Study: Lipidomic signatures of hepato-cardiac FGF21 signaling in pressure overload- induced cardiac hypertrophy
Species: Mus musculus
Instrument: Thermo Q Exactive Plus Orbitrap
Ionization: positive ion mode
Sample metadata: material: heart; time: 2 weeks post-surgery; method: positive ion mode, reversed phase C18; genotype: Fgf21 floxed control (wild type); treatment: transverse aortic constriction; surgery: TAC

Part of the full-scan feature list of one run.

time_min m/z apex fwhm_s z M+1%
3.42 576.4190 1.2e5 4 - -
3.42 800.6465 9.9e4 4 - -
3.43 712.5943 3.3e5 3 1 39
3.45 211.1935 2.3e5 103 - -
3.45 546.4086 2.3e5 3 - -
3.45 584.4531 1.5e5 3 - -
3.45 560.4241 1.3e5 3 - -
3.45 227.2060 8.9e4 103 - -
3.46 225.2090 2.6e5 103 - -
3.47 368.4249 9.7e5 7 1 26
3.47 458.4207 4.3e5 4 1 27
3.49 838.5601 3.0e5 16 1 50
3.49 820.5495 1.9e5 7 1 49
3.52 926.5912 1.2e5 5 - -
3.52 749.5463 7.2e4 5 - -
3.52 849.5069 6.8e4 4 - -
3.53 385.2736 1.4e6 5 1 25
3.53 884.5441 1.1e6 5 1 52
3.53 889.4994 4.2e5 5 1 57
3.53 912.5755 2.4e5 5 1 55
3.53 867.5177 2.0e5 5 1 60
3.53 911.4814 1.4e5 5 - -
3.53 968.6381 1.1e5 5 - -
3.53 954.6226 9.6e4 4 - -
3.55 497.4676 1.6e6 4 1 34
3.55 410.3626 1.1e6 4 1 26
3.55 511.4834 8.3e5 4 1 35
3.55 580.4341 7.7e5 7 1 31
3.55 455.4206 6.0e5 4 - -
3.55 702.2140 4.7e5 4 1 56
3.55 469.4364 2.8e5 4 - -
3.55 606.4496 2.5e5 6 1 32
3.55 759.5649 1.4e5 4 - -
3.55 756.6197 1.4e5 4 - -
3.55 154.1225 1.3e5 5 - -
3.55 774.5650 9.8e4 7 1 43
3.57 668.5676 4.4e5 5 - -
3.57 312.3257 9.0e4 4 - -
3.59 484.4363 1.7e5 9 1 31
3.60 705.5783 1.0e5 4 - -
3.60 510.4522 9.5e4 8 1 32
3.61 195.1227 1.4e5 6 - -
3.61 464.3738 6.8e4 25 - -
3.65 478.4259 1.5e5 4 1 34
3.69 456.4566 8.2e4 3 - -
3.70 860.5442 1.5e5 5 1 46
3.70 361.2734 1.2e5 4 - -
3.70 865.5000 7.3e4 4 1 47
3.71 338.3412 1.5e6 4 1 25
3.71 195.1228 1.4e5 16 - -
3.72 712.5939 1.7e5 5 1 39
3.73 410.3180 2.5e5 4 1 25
3.75 624.5416 5.9e5 4 1 37
3.78 886.5601 1.0e5 5 1 56
3.78 387.2893 7.8e4 5 - -
3.79 418.2798 1.0e5 204 - -
3.81 473.2648 2.0e5 68 1 30
3.82 836.5446 8.5e5 6 1 50
3.82 337.2732 7.8e5 6 1 23
3.82 385.2737 6.6e5 6 1 27
3.82 841.4999 4.7e5 5 1 45
3.82 864.5758 2.4e5 6 1 53
3.82 819.5181 1.8e5 5 1 44
3.82 863.4818 1.5e5 5 1 48
3.82 878.5915 1.4e5 4 1 52
3.82 360.2379 1.2e5 205 - -
3.82 920.6382 1.1e5 5 1 52
3.82 784.5283 1.1e5 8 1 52
3.82 801.5073 8.5e4 5 - -
3.82 906.6226 8.4e4 5 1 57
3.82 176.1392 8.1e4 111 - -
3.84 810.5659 8.8e4 7 1 54
3.86 511.4838 1.2e5 4 - -
3.87 521.4317 1.7e5 4 1 32
3.87 808.5496 8.8e4 4 - -
3.87 424.3784 8.0e4 6 - -
3.88 665.5105 1.3e5 5 1 38
3.88 593.4892 8.2e4 4 - -
3.89 826.5391 2.9e5 7 1 53
3.91 668.5679 1.7e5 5 1 40
3.91 844.5491 7.8e4 6 1 55
3.95 580.5156 7.5e5 4 1 36
3.96 195.1228 1.3e5 8 - -
3.98 488.8818 8.9e4 4 - -
4.00 822.5649 1.8e5 23 1 51
4.01 810.5438 1.5e5 7 1 53
4.03 962.7409 1.0e6 5 1 61
4.03 321.5847 4.2e5 5 3 58
4.03 361.2733 7.2e4 5 - -
4.05 838.5598 1.9e5 9 1 52
4.05 594.4496 1.5e5 7 1 35
4.06 385.2734 8.0e4 6 - -
4.06 886.5599 7.5e4 6 1 59
4.08 387.2890 7.0e4 6 - -
4.09 612.1635 7.6e4 7 1 47
4.10 856.5125 2.2e5 8 1 55
4.10 195.1226 1.3e5 6 - -
4.10 784.4912 9.7e4 8 1 53
4.12 336.2595 7.6e5 5 3 67
4.13 801.5525 1.3e5 5 1 51
4.13 828.5637 8.5e4 4 - -
4.13 829.5837 8.4e4 4 1 85
4.13 842.5789 7.4e4 4 - -
4.14 624.5410 1.8e5 5 1 33
4.14 502.3160 1.0e5 199 - -
4.15 470.4719 1.3e5 4 - -
4.16 793.4995 1.9e5 6 1 44
4.16 771.5176 9.4e4 5 1 45
4.16 815.4813 8.2e4 5 - -
4.16 816.5750 8.0e4 5 - -
4.17 337.2730 6.4e5 5 1 25
4.17 788.5438 2.7e5 5 1 43
4.17 882.5283 1.8e5 10 1 62
4.19 766.4811 1.1e5 6 1 49
4.20 536.4889 6.8e5 4 1 27
4.20 844.5489 6.7e4 9 1 53
4.22 776.5812 7.9e4 6 1 40
4.24 768.4970 8.0e4 6 - -
4.25 802.5387 1.4e6 7 1 50
4.25 824.5207 8.4e4 8 1 52
4.27 852.5542 1.4e6 7 1 53
4.27 874.5359 7.9e4 7 1 64
4.28 496.4726 2.2e5 6 1 29
4.30 796.5490 1.8e5 7 1 49
4.32 195.1227 1.4e5 14 - -
4.32 806.5699 9.8e4 59 - -
4.33 412.3055 4.1e5 5 2 49
4.34 832.5123 1.9e5 12 1 50
4.34 608.4648 7.3e4 8 - -
4.36 1006.7663 1.3e6 6 1 63
4.36 336.2595 2.6e5 6 3 64
4.36 623.5034 1.4e5 5 1 41
4.36 900.5593 1.1e5 5 1 54
4.36 905.5148 7.7e4 5 1 46
4.38 850.5956 6.7e4 14 1 67
4.39 737.6034 3.0e5 5 1 46
4.39 866.5904 2.2e5 21 1 54
4.39 369.3049 1.6e5 5 2 45
4.39 752.5223 1.1e5 11 1 49
4.41 340.3203 4.8e5 5 1 20
4.41 691.5380 1.1e5 6 1 42
4.41 848.5795 9.9e4 11 1 60
4.41 836.5430 7.4e4 6 1 48
4.42 787.5956 2.4e5 5 1 48
4.42 392.2639 1.0e5 205 - -
4.42 432.2953 9.3e4 138 - -
4.42 858.5276 7.8e4 12 - -
4.43 580.5141 1.3e5 6 - -
4.45 823.6045 1.4e6 5 1 47
4.45 412.3054 6.6e5 5 2 41
4.45 693.5410 3.6e5 5 1 44
4.45 424.4873 3.3e5 125 1 31
4.46 850.5352 7.5e5 7 1 51
4.46 514.5344 5.4e5 9 1 38
4.46 776.2323 2.6e5 4 1 61
4.46 935.5132 8.6e4 7 1 63
4.46 422.2744 7.6e4 50 - -
4.46 803.2435 7.6e4 3 - -
4.48 195.1225 1.4e5 12 - -
4.49 859.5321 9.1e4 7 1 57
4.49 760.4915 8.1e4 10 1 47
4.50 810.5073 3.4e5 5 1 53
4.50 618.4648 2.9e5 4 1 41
4.50 599.5036 2.5e5 5 1 40
4.50 876.5594 1.9e5 5 1 44
4.50 632.4804 1.6e5 4 - -
4.50 881.5149 1.0e5 5 - -
4.50 475.2973 8.7e4 4 - -
4.50 576.4185 7.7e4 5 - -
4.52 728.5227 2.1e5 9 1 41
4.53 522.4647 1.3e6 4 1 32
4.53 838.5594 4.7e5 7 1 49
4.53 494.4332 1.4e5 4 - -
4.53 562.5405 8.2e4 3 - -
4.54 536.4804 9.4e5 4 1 30
4.54 435.3596 4.8e5 4 1 27
4.54 492.4621 4.6e5 4 1 28
4.54 339.2888 3.0e5 7 1 21
4.54 480.4176 2.5e5 4 1 26
4.54 843.5149 1.4e5 6 1 45
4.54 716.4654 8.2e4 5 - -
4.54 508.4490 6.9e4 3 - -
4.56 385.2734 2.1e5 6 1 26
4.57 752.5381 2.7e5 5 1 43
4.57 710.4909 1.8e5 5 1 45
4.57 723.4864 1.4e5 5 1 44
4.57 766.5537 1.3e5 5 1 52
4.57 724.5069 9.4e4 5 - -
4.57 647.4225 6.7e4 4 - -
4.60 717.5545 2.8e5 7 1 39
4.60 824.5440 7.3e4 6 - -
4.62 806.5341 9.3e4 8 1 50
4.64 608.4654 8.9e5 9 1 35
4.64 525.4993 6.6e5 6 1 34
4.64 438.3938 4.3e5 7 1 31
4.64 539.5149 3.5e5 6 1 34
4.64 483.4520 2.6e5 5 1 29
4.64 497.4676 1.4e5 4 - -
4.64 195.1226 1.3e5 6 - -
4.64 630.4469 7.7e4 9 - -
4.68 796.5487 1.9e5 9 1 43
4.68 933.6319 1.2e5 7 1 70
4.68 863.5554 1.0e5 7 1 44
4.68 891.5853 7.4e4 7 1 57
4.68 947.6482 7.1e4 7 1 65
4.72 900.5528 1.2e6 11 1 57
4.72 808.4884 7.5e5 6 1 49
4.72 472.4355 5.0e5 5 1 30
4.72 936.6219 2.2e5 6 1 62
4.72 830.4702 1.9e5 7 1 51
4.72 512.4670 1.6e5 11 1 33
4.72 916.5243 1.4e5 6 1 60
4.72 788.5586 1.3e5 13 1 50
4.72 484.4870 1.0e5 6 - -
4.72 528.4982 1.0e5 5 - -
4.72 916.5819 8.7e4 4 1 53
4.73 894.5996 7.4e5 7 1 58
4.73 429.3721 7.1e5 5 1 34
4.73 816.5532 4.5e5 8 1 52
4.73 427.3776 4.0e5 5 1 27
4.73 486.4511 2.1e5 5 1 29
4.73 514.4825 1.4e5 5 - -
4.73 444.4041 1.4e5 5 - -
4.73 776.5203 1.2e5 9 1 42
4.73 985.5280 1.2e5 6 1 56
4.73 479.3700 7.9e4 4 - -
4.75 376.3126 1.3e6 5 2 46
4.75 862.6070 7.3e4 9 - -
4.76 826.5353 4.0e5 9 1 57
4.76 378.2483 1.0e5 205 - -
4.76 794.5692 7.1e4 11 1 53
4.76 808.5849 7.0e4 11 - -
4.77 854.5692 9.8e5 7 1 53
4.77 876.5515 7.4e4 7 - -
4.79 675.5437 1.7e6 7 1 41
4.79 850.5744 2.8e5 10 1 59
4.79 697.5253 1.9e5 6 1 34
4.79 772.5487 1.0e5 8 1 49
4.80 420.2954 7.3e4 206 - -
4.82 623.4634 1.5e6 6 2 77
4.82 623.5033 1.0e6 6 1 44
4.82 790.5377 8.5e5 7 1 46
4.82 415.9771 6.5e5 6 3 77
4.82 905.5143 3.4e5 6 1 53
4.82 1245.9183 3.0e5 6 1 75
4.82 883.5326 2.8e5 6 1 51
4.82 707.5565 1.9e5 6 1 42
4.82 195.1225 1.6e5 14 - -
4.82 928.5903 1.3e5 6 1 56
4.82 927.4968 9.3e4 6 - -
4.84 446.3111 9.3e4 204 - -
4.84 434.2748 6.8e4 183 - -
4.85 830.5695 5.4e5 8 1 50
4.85 885.4975 1.3e5 9 1 47
4.85 816.4943 1.1e5 9 1 52
4.87 800.5195 1.3e6 8 1 47
4.87 836.5909 2.9e5 9 1 54
4.87 868.5071 9.7e4 9 1 51
4.87 763.5475 8.7e4 10 - -
4.88 599.5033 1.6e5 8 1 41
4.88 788.5425 1.4e5 9 1 45
4.88 820.5840 7.9e4 14 1 63
4.91 762.5439 1.8e5 9 - -
4.95 802.5355 1.3e6 7 1 45
4.95 430.6525 1.2e6 7 3 78
4.95 812.5582 8.0e5 9 1 53
4.95 678.5066 2.3e5 9 1 42
4.95 649.5188 2.1e5 6 1 47
4.95 926.5744 1.9e5 6 1 56
4.95 887.5132 1.1e5 6 1 63
4.95 732.5319 7.8e4 11 1 44
4.95 931.5301 7.2e4 5 - -
4.96 1289.9439 6.6e5 7 1 86
4.96 838.6069 3.2e5 7 1 57
4.96 323.2409 1.6e5 6 - -
4.96 818.5092 1.3e5 7 1 46
4.96 323.4918 9.5e4 5 - -
4.98 468.4040 4.0e5 5 1 25
4.98 858.5036 2.1e5 6 1 54
4.98 195.1224 1.6e5 12 - -
4.98 822.5626 1.4e5 12 1 49
4.99 723.5407 8.0e5 8 1 38
4.99 795.5141 7.1e4 5 - -
4.99 880.4855 7.0e4 5 - -
5.00 448.4353 2.6e5 5 1 25
5.00 339.2886 2.5e5 8 1 20
5.00 766.5384 1.9e5 9 1 39
5.00 806.5128 1.5e5 6 1 59
5.00 774.5073 1.3e5 7 1 45
5.00 790.5591 1.2e5 8 1 56
5.00 773.5331 8.8e4 6 - -
5.02 337.2728 2.2e5 8 1 19
5.04 705.5539 5.5e5 6 1 39
5.04 870.5995 3.3e5 8 1 60
5.04 912.6216 2.8e5 8 1 62
5.04 808.5121 2.1e5 15 1 43
5.04 712.5269 1.0e5 9 1 46
5.04 892.5248 8.3e4 8 - -
5.06 762.5070 7.4e5 8 1 48
5.06 812.5224 5.5e5 7 1 48
5.06 784.4887 1.0e5 7 - -
5.06 570.4571 7.7e4 21 - -
5.07 719.5695 7.4e4 6 - -
5.08 839.5351 7.2e4 11 - -
5.09 842.5088 2.0e5 12 1 45
5.11 814.5738 6.1e5 11 1 50
5.11 911.5125 1.6e5 14 1 47
5.11 894.5216 8.9e4 13 1 58
5.11 748.4903 8.5e4 6 - -
5.11 907.4758 6.7e4 10 - -
5.13 862.6062 9.2e5 11 1 56
5.13 848.5921 9.7e4 9 1 47
5.13 383.3299 6.8e4 8 - -
5.14 876.5589 1.1e6 6 1 48
5.14 859.5324 5.2e5 6 1 44
5.14 881.5148 4.2e5 7 1 47
5.14 904.5901 2.1e5 6 1 61
5.14 788.5235 1.4e5 8 1 53
5.14 938.6372 1.3e5 7 1 65
5.14 826.5709 1.1e5 9 1 45
5.14 918.6057 9.4e4 6 1 56
5.14 903.4952 9.3e4 7 1 60
5.16 736.4912 1.7e6 6 1 44
5.16 864.5889 1.6e6 9 1 57
5.16 728.5222 1.8e5 11 1 48
5.16 758.4732 1.6e5 6 1 44
5.16 886.5706 7.3e4 6 - -
5.16 862.5719 6.7e4 5 - -
5.17 834.5265 4.0e5 17 - -
5.19 553.8938 5.7e5 14 2 74
5.19 872.5778 4.0e5 8 1 47
5.19 1106.7816 1.7e5 7 1 61
5.19 195.1223 1.6e5 17 - -
5.19 817.4977 6.7e4 5 - -
5.21 623.5026 2.3e5 9 1 49
5.21 812.5428 2.1e5 6 1 46
5.21 776.5207 1.2e5 5 - -
5.21 907.5281 1.1e5 5 - -
5.21 795.5174 7.2e4 5 - -
5.21 436.7927 6.7e4 4 - -
5.22 704.5222 4.5e5 14 1 47
5.22 799.5691 8.7e4 8 - -
5.23 430.6521 4.9e5 6 3 100
5.23 852.5289 4.3e5 8 1 44
5.23 818.5701 3.0e5 6 1 71
5.23 738.5417 2.6e5 11 - -
5.23 853.0480 2.5e5 4 - -
5.23 1289.9436 1.7e5 7 1 96
5.23 168.1019 8.2e4 268 - -
5.27 645.4752 1.2e6 7 2 86
5.27 738.5076 9.9e5 5 1 41
5.27 846.5955 5.1e5 7 - -
5.27 768.5511 4.4e5 9 1 58
5.27 1273.8076 3.9e5 9 2 116
5.27 1264.8227 2.1e5 9 - -
5.27 165.0908 7.4e4 75 - -
5.29 902.5736 1.5e6 6 1 54
5.29 807.5745 8.8e5 7 - -
5.29 885.5458 5.1e5 8 1 70
5.29 829.7791 3.9e5 8 - -
5.29 849.5360 2.1e5 11 2 118
5.29 850.5919 2.1e5 12 - -
5.29 207.5143 1.4e5 5 - -
5.29 226.1197 1.3e5 7 - -
5.31 495.8882 1.1e6 7 2 97
5.31 207.7658 1.0e6 7 - -
5.31 207.7629 4.5e5 7 - -
5.31 831.3509 4.4e5 8 - -
5.31 330.9277 3.1e5 8 - -
5.31 829.5693 1.8e5 6 - -
5.31 355.2829 8.5e4 21 - -
5.33 808.5862 9.0e5 7 1 54
5.33 837.6139 8.4e5 6 1 41
5.33 835.5275 4.9e5 9 1 56
5.33 788.5560 3.4e5 8 1 48
5.33 830.8254 3.1e5 9 - -
5.33 1264.3210 2.1e5 7 - -
5.33 727.5732 1.5e5 11 - -
5.33 434.7606 1.2e5 11 - -
5.33 208.0166 1.1e5 6 - -
5.34 1267.8306 3.4e5 13 1 35
5.35 419.3123 6.2e5 7 2 66
5.35 947.6444 1.3e5 5 - -
5.35 549.4866 1.2e5 9 - -
5.35 829.5755 1.0e5 5 - -
5.36 742.5358 3.9e5 8 1 44
5.36 859.5245 1.4e5 6 2 70
5.36 208.1327 9.4e4 12 - -
5.36 614.4833 6.9e4 51 - -
5.36 162.1274 6.7e4 53 - -
5.38 853.5324 2.5e5 9 - -
5.38 889.6030 2.1e5 11 - -
5.38 933.4944 1.8e5 9 1 58
5.38 718.4813 1.3e5 4 - -
5.38 270.3148 1.1e5 50 - -
5.38 498.5022 7.2e4 4 - -
5.39 762.5420 8.5e5 11 1 44
5.39 1267.3312 2.6e5 12 1 113
5.39 807.5629 2.5e5 3 - -
5.39 853.0468 2.1e5 7 1 38
